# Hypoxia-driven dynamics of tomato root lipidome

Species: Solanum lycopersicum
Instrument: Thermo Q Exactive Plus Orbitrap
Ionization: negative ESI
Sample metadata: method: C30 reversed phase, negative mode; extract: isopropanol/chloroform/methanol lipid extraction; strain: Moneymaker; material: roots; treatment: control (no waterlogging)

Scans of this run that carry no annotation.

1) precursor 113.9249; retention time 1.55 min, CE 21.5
above 10% of base peak: 68.994 / 69.998 / 97.930 / 113.925
below 10%: 53.008 / 82.056

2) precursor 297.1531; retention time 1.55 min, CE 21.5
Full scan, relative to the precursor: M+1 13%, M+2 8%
above 10% of base peak: 297.153
below 10%: 62.092 / 138.146 / 183.013 / 261.272

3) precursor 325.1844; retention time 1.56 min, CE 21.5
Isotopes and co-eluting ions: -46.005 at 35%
above 10% of base peak: 325.184
below 10%: 175.864 / 268.801 / 294.312

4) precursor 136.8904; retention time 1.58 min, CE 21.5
above 10% of base peak: 136.891
below 10%: 93.033

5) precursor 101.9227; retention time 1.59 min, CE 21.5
above 10% of base peak: 99.924 / 101.923

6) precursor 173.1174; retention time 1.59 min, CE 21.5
above 10% of base peak: 59.012 / 99.924 / 100.932 / 111.080 / 115.919 / 116.927 / 129.935 / 173.117
below 10%: 57.033 / 85.945 / 99.008 / 101.133 / 101.940 / 127.111 / 129.091 / 129.878 / 147.946 / 155.070

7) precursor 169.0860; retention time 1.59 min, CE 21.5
above 10% of base peak: 125.096 / 169.086
below 10%: 71.049 / 125.059 / 134.893

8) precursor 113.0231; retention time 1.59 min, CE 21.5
above 10% of base peak: 68.994
below 10%: 68.889

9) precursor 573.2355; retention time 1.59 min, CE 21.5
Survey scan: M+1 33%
above 10% of base peak: 71.062 / 173.045 / 351.071 / 573.234
below 10%: 71.056 / 71.066 / 71.069 / 93.033 / 285.699 / 467.887 / 481.887

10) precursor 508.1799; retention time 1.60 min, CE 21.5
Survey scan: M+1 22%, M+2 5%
above 10% of base peak: 112.984
below 10%: 68.994

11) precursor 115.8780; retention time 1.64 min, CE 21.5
above 10% of base peak: 99.924
below 10%: 115.877

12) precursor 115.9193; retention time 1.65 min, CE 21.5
above 10% of base peak: 99.924 / 115.919
